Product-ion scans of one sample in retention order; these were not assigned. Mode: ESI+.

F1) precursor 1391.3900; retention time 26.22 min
1258.6074 98
1296.1320 36
1301.9738 19
1314.0355 37
1332.5958 59
1373.9646 100

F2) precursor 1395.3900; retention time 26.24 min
428.6867 53
557.4083 25
1215.3054 36
1332.8680 48
1334.7407 18
1352.0784 24
1359.7133 93
1360.8972 40
1365.8524 29
1372.4006 100
1376.5818 34

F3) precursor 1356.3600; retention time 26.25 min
281.0273 25
282.1879 17
283.0675 15
325.0352 19
326.0221 14
327.0681 13
328.1179 10
329.0477 11
341.0602 26
342.0715 25
343.1078 33
355.1527 100
356.0447 55
357.0927 78
358.1221 46
359.0272 21
359.9747 12
429.1422 84
430.1027 87
431.1575 91
432.1372 89
433.1492 19
503.2635 15
504.2264 25
505.1390 50
506.1767 12
507.1392 42
1323.4209 10

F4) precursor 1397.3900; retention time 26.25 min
325.3966 29
326.0458 25
355.1693 10
879.0364 34
1144.8638 28
1145.8918 20
1285.2775 41
1305.2686 16
1310.1389 36
1323.2701 24
1335.2804 26
1338.6895 45
1342.9683 12
1344.8134 8
1354.9338 16
1356.9340 19
1378.2476 68
1379.8469 100
1380.8785 41

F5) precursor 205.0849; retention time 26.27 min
101.9842 17
104.0700 37
105.0735 37
140.8180 19
155.9759 18
185.8156 18
201.8615 19
205.0867 100

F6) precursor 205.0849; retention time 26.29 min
104.1211 26
105.0523 16
108.9860 5
135.0006 6
146.1521 3
148.9858 100
164.0665 4
177.1516 4
187.0845 6

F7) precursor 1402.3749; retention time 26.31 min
414.9730 9
653.4319 17
1104.7887 8
1112.7654 16
1132.9346 25
1161.1049 20
1165.9575 22
1173.2233 8
1270.8441 5
1284.7566 5
1287.2432 19
1295.8468 6
1313.9349 6
1317.8927 41
1327.4164 11
1340.1471 7
1342.4696 15
1344.0111 17
1345.1385 11
1346.0400 33
1357.9609 15
1361.3364 11
1365.1060 8
1366.8502 14
1383.6316 6
1385.5397 100
1386.4565 13
1387.1227 7

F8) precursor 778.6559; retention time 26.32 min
138.0215 4
145.9409 4
164.9895 4
193.0158 14
203.0961 4
209.0110 25
211.0249 5
221.0474 100
225.0063 15
227.0216 6
229.9451 3
237.0422 80
239.0579 37
253.0378 35
255.0534 8
271.0481 11
297.2815 3
308.3772 4
380.9836 4
385.4194 4
444.3857 3
640.7734 5

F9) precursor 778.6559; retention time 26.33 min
731.4977 7
742.9548 14
743.5782 100
760.8007 13
761.5542 19

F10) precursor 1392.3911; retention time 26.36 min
953.7943 11
1128.5039 7
1249.0229 24
1318.7697 40
1329.7560 23
1333.6328 11
1337.9325 9
1341.0773 8
1357.2578 15
1362.1815 13
1374.8787 100
1376.0225 36

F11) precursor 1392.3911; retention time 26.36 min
852.9272 10
952.7312 33
1030.3041 29
1222.7297 11
1224.9838 8
1256.2440 12
1272.9332 9
1291.7872 9
1296.8824 12
1307.6384 13
1326.9738 52
1328.6484 8
1330.1423 36
1331.8807 10
1332.6611 29
1333.4585 61
1334.7561 29
1337.8230 15
1339.8209 39
1350.0798 12
1374.8251 100
1377.9719 29

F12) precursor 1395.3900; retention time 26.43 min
831.9194 14
869.1813 16
971.9956 10
1041.5627 16
1142.7936 10
1143.6967 79
1259.6951 12
1263.9330 12
1267.1998 19
1277.6007 10
1280.0745 12
1299.7673 9
1304.7892 13
1309.8087 30
1311.6090 17
1336.9320 18
1339.3687 14
1341.7930 9
1356.3540 14
1357.7909 18
1358.7751 18
1360.1135 42
1364.9924 15
1367.7037 13
1369.7001 18
1377.0164 100
1378.1636 63
1384.6263 16

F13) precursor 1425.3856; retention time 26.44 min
147.0655 33
149.0445 69
207.0322 41
221.0838 100
222.0839 16
225.0425 66
239.0944 25
266.9982 32
281.0502 95
282.0510 26
285.0083 27
299.0621 45
300.0621 8
326.9648 17
341.0173 77
342.0181 13
343.0157 17
344.9765 14
355.0700 52
356.0685 15
357.0682 12
359.0278 33
361.0190 8
400.9858 21
402.9837 7
415.0323 15
429.0878 9
1391.6117 8

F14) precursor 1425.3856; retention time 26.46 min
147.0646 36
149.0445 60
207.0314 34
221.0836 88
222.0835 15
225.0420 48
239.0937 17
265.0179 8
266.9987 31
267.9979 8
281.0503 100
282.0498 14
285.0082 24
299.0606 45
324.9858 9
326.9632 12
341.0163 65
342.0198 16
344.9769 16
355.0687 58
356.0692 17
359.0271 26
400.9835 20
415.0382 18
527.3065 7
795.2487 7
817.2725 6
1285.1978 7

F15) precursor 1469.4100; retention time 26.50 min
1337.7611 56
1387.3090 51
1410.8977 53
1428.6469 100

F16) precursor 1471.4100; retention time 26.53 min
1149.9784 14
1206.7328 9
1280.1108 10
1339.0632 41
1402.1497 29
1408.9873 27
1411.1545 57
1413.6133 72
1417.7339 66
1419.0516 11
1425.1924 9
1425.9323 33
1433.1471 14
1450.1243 13
1452.8893 11
1454.1450 100
1456.0165 35

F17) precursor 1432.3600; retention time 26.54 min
340.9075 64
356.0528 64
356.9969 100
358.0211 53
429.1425 60
430.0308 49
431.1851 87
433.1188 47
505.0577 50
507.0959 44

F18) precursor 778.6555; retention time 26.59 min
160.9736 4
171.1196 6
193.0157 10
198.8242 4
209.0112 19
221.0473 100
225.0054 11
227.0232 9
237.0420 91
239.0576 38
253.0368 29
255.0518 9
265.7057 4
271.0122 5
271.0466 6
280.9806 4
359.4138 4
470.6504 4
470.9607 4
506.7586 4
655.9047 4
668.1964 4

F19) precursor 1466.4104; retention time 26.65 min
1281.9761 6
1381.1174 19
1394.6617 14
1405.3519 12
1406.2783 13
1408.7729 19
1416.3140 15
1417.4359 12
1425.5695 7
1432.3372 8
1447.9786 100
1449.0680 45
1450.1523 67
1450.7811 18
1464.8977 6

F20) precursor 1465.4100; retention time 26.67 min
701.1153 42
1088.8700 28
1095.6716 9
1371.3317 16
1403.2579 49
1405.4727 17
1413.0675 41
1419.1516 47
1432.1357 18
1435.9684 46
1447.0648 44
1448.0023 100
1454.3259 18
1455.8805 61

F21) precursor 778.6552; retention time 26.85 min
127.1681 6
181.7871 5
193.0161 16
209.0110 23
221.0475 100
225.0058 9
235.0314 6
237.0422 93
239.0579 46
246.0264 5
253.0380 27
255.0539 12
271.0466 8
485.3930 6

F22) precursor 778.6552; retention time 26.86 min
731.6004 6
742.9109 12
743.6014 100
760.5842 11
761.5305 20

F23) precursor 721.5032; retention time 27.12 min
302.1630 11
342.3359 10
389.8933 9
397.3596 27
469.3802 17
492.3502 9
493.0582 11
511.5115 9
515.5333 13
534.3762 9
537.5790 28
594.3067 44
595.3823 100
625.7111 8
636.4221 56
637.4352 18
643.6216 10
660.5330 24
661.3212 12
663.5579 49
676.5773 9
679.6295 14
686.0073 17
686.6793 12
702.8743 13
703.8038 70
704.5209 34
705.1429 17

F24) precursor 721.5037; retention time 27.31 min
353.2404 11
397.3531 100
441.8157 19
466.5346 14
469.3809 13
493.4609 11
501.1936 11
543.4743 12
566.4999 12
580.4733 21
581.4367 14
594.7259 17
595.3884 79
603.0938 14
610.2539 14
618.9137 10
621.5157 14
636.4687 72
661.5558 36
662.3754 40
663.5988 23
664.4252 16
675.6503 12
685.6644 31
702.8820 25
703.7633 66
704.7038 32
705.5842 20

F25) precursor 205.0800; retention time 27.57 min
104.0983 22
105.0418 16
145.0748 4
147.0157 6
148.9879 100
163.9936 14
187.0112 4
188.2231 5

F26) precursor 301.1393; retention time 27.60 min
146.0711 28
162.9478 19
170.9435 15
202.1160 8
217.0366 7
226.9629 11
240.2448 23
245.0902 100
259.1683 20
283.0663 43

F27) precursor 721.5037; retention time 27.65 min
195.1582 8
283.1632 8
343.1548 7
387.1802 10
397.1923 30
442.2254 8
469.1872 8
533.3370 13
537.3233 9
580.4797 15
593.2610 7
595.0446 100
595.7021 10
596.3326 22
604.0222 11
605.0303 8
633.5607 8
636.2860 74
661.2974 37
663.3345 32
667.4917 9
677.4573 7
685.0972 12
686.0518 10
702.4411 26
703.5156 59
704.5693 28
711.3576 7

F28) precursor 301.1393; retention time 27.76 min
121.0223 6
142.8592 8
149.0714 11
167.0053 7
198.0254 15
218.9361 16
229.0763 38
241.1044 16
245.0809 100
257.3124 31
265.2796 10
283.1431 49
284.1080 30

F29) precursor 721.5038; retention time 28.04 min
175.1780 14
225.2833 15
305.1719 14
333.3056 12
397.2828 62
497.4743 16
546.5374 17
575.6477 18
578.0812 14
583.3746 13
587.4405 14
594.4441 34
595.3829 65
605.1169 13
626.2706 13
636.5228 43
639.2167 19
645.6057 31
647.8253 13
652.5225 30
661.5519 36
674.5084 19
684.4259 14
685.4254 36
702.6232 14
703.7122 70
704.5114 100
712.2646 16

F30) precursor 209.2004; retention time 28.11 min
149.0670 100
153.1432 9
166.1500 4
167.0760 40
182.1548 37
190.9689 74

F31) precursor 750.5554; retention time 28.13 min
607.4340 12
663.4783 100
664.7050 5
665.6513 8
690.6513 4
692.6791 6
732.6136 15

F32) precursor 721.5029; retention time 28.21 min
325.3566 13
385.2076 14
397.3866 23
442.9526 13
464.5370 14
480.3712 12
577.8552 13
594.3103 14
595.3239 33
618.7175 14
636.3051 20
639.1706 12
645.3896 20
647.6655 12
656.4329 11
659.1896 14
661.1989 30
662.6395 13
663.4734 30
678.7593 16
685.5996 27
691.6731 38
700.9553 15
702.5565 30
703.5946 100
704.6279 24
705.5008 24
712.7186 21

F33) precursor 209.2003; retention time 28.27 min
139.0292 22
148.9528 100
153.1367 8
166.9648 51
182.2047 42
191.1439 48

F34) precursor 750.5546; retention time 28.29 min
495.4525 3
607.3696 10
663.3110 100
665.0732 4
692.5156 3
715.5809 7
732.5232 7
733.5497 4

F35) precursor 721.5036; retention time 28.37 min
345.2765 7
357.1715 14
381.1415 7
397.2936 58
441.3613 23
442.4402 18
537.3476 12
547.5524 7
580.4009 16
594.6414 44
595.2651 35
604.4654 13
615.3578 15
619.3855 9
623.4465 28
636.2626 42
637.2149 20
660.3693 31
661.4824 29
662.7598 13
663.3608 10
671.6710 13
677.7380 8
685.3686 64
698.9456 16
702.7357 66
703.7029 100
704.4063 21

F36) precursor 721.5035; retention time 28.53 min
268.9557 11
397.2918 32
454.3755 16
533.5118 11
580.3873 14
582.5313 12
586.3401 13
595.3998 14
601.6100 16
605.0873 13
634.8900 15
636.4246 60
660.6385 11
661.5735 29
662.8291 23
663.7894 23
667.8804 11
672.6038 12
675.4359 13
678.8210 15
685.3699 35
686.0520 17
702.6763 58
703.8259 100
704.5479 18
705.7395 16
712.1851 11
713.3022 15

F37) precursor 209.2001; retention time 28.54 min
139.0248 40
148.9912 100
153.1468 6
167.0412 32
190.9698 68
192.0543 5

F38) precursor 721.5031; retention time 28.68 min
396.2250 12
397.1697 13
448.8627 23
537.3279 14
547.6166 12
564.9561 10
580.4531 16
594.3101 30
595.3620 19
609.2498 15
611.9456 9
619.5341 11
636.0182 76
637.1246 29
660.5089 10
661.4565 57
662.3359 12
663.3532 46
667.7784 17
675.4861 13
677.5875 17
683.7043 11
685.6525 17
691.3825 10
692.3314 10
702.6203 18
703.5560 100
704.6686 38

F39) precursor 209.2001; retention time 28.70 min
98.9872 4
100.1021 15
139.0952 28
148.9288 100
152.0354 7
153.1190 5
166.2041 9
167.1134 44
182.1085 50
191.0138 88

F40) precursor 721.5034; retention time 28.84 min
279.0828 19
295.2085 23
303.2208 25
307.2379 34
342.2358 23
397.3136 39
413.3445 19
442.4045 26
443.4958 22
508.7603 20
509.5869 44
579.0592 19
580.1763 47
581.3105 22
594.3719 23
595.3619 75
603.0920 82
605.4428 20
636.3801 88
659.8315 30
660.6963 24
661.6457 48
663.9720 79
673.7217 25
698.9370 35
703.0665 82
703.8255 100
704.5497 73

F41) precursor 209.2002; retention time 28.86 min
100.1199 8
139.1486 37
149.0028 100
153.1208 6
166.9744 33
182.2020 44
191.0927 58

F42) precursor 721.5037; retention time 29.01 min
283.3347 16
371.2764 18
397.4177 21
441.2578 23
443.3447 14
465.1815 30
469.2923 24
475.1722 24
527.4648 15
547.0363 16
580.4466 27
595.2490 35
601.1986 54
605.2137 12
606.1091 17
628.0672 14
636.3975 73
637.3767 21
643.9319 12
645.9908 44
661.4633 61
662.6219 10
663.6649 21
685.6593 25
702.9491 100
703.8283 27
704.6057 32
706.0129 22

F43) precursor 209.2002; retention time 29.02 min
100.1012 5
139.0925 32
149.0046 100
153.1101 10
166.1348 13
167.1569 45
182.1984 41
190.9636 84
191.9184 5

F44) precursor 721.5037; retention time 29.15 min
261.2396 10
264.8574 15
397.2917 23
443.3031 8
451.3522 9
534.4343 9
537.4034 19
551.5234 34
581.6630 12
583.3883 9
593.5875 9
594.3734 34
595.2303 37
605.9442 16
618.4658 11
623.7944 12
635.3770 11
636.3713 67
637.2549 23
647.0299 9
650.2471 7
660.6216 27
661.5933 49
663.4672 51
664.2461 10
685.4533 23
703.4606 100
704.6940 46

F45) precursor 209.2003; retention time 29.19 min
100.0968 19
139.0408 52
148.9872 100
152.1363 4
167.1175 30
182.1707 41
191.0536 65
192.1212 6

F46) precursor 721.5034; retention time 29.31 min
218.9727 30
303.3433 23
397.2367 51
443.2994 50
444.4208 31
469.1416 34
489.3336 25
536.6856 60
540.2580 24
555.4834 26
559.6543 27
577.2535 38
580.4673 32
594.2847 40
595.3369 87
605.1376 44
635.7441 26
636.5094 90
647.6121 28
660.6601 64
661.6578 66
663.5600 57
678.3310 33
683.1690 47
702.6122 94
703.6879 82
704.5868 100
705.7664 25

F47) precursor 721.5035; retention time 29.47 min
237.1774 8
381.4192 9
397.3394 17
409.2011 9
411.3759 16
454.2723 10
492.3651 12
537.3361 16
565.4660 14
588.5164 24
604.0403 18
617.6019 9
623.4567 12
631.4236 10
636.5400 100
637.9506 15
639.0999 59
661.4522 18
663.5274 59
664.5437 16
668.4480 12
676.7682 18
677.5323 11
679.1539 26
681.0331 11
702.8870 17
703.7884 93
704.5667 26

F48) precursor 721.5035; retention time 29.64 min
285.2580 15
313.2510 46
397.2881 55
441.0335 16
443.1035 15
455.9879 20
548.3723 18
579.3380 15
595.3631 83
602.8892 16
604.4603 19
605.4773 16
606.1760 32
617.3607 21
636.0405 15
636.6792 20
639.1041 22
661.5035 54
663.4208 53
676.3674 36
677.4771 43
685.3984 24
686.3103 19
698.8629 30
702.5680 100
703.6995 62
704.5136 42
705.4619 22

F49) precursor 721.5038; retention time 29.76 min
179.0579 91
214.9770 94
355.7844 100
364.7164 96
367.0032 92
383.1298 97
573.7508 90

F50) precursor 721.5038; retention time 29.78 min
245.0988 8
273.0410 16
295.0459 8
303.3795 10
311.0472 8
397.2470 18
415.0640 10
425.1741 11
442.2099 11
503.2771 8
516.6904 9
560.5220 7
593.5834 10
594.8673 32
595.4716 37
603.1705 18
605.3173 9
606.0698 13
636.3637 67
654.6743 7
661.8686 40
663.2108 38
665.5091 9
685.3762 22
702.8411 12
703.6093 100
704.7825 23
718.5140 8

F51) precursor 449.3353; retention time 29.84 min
141.0647 61
142.0705 21
193.0940 21
245.0711 17
253.2505 24
289.2058 72
294.9797 20
299.1057 19
331.2925 29
333.8986 21
337.2624 17
346.3014 30
364.1368 44
364.9891 18
371.3519 64
381.0081 25
385.4261 19
389.1660 70
391.3445 56
393.4709 18
407.1915 22
413.3611 89
430.8148 22
431.4486 100
432.4070 95
433.2257 25
440.3019 20
440.9385 31

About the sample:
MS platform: LTQ Velos ETD
Study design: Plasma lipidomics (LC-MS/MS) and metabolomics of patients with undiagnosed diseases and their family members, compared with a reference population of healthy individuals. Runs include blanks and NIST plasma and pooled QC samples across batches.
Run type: blank
Method: LC-MS/MS lipidomics, positive mode
Project: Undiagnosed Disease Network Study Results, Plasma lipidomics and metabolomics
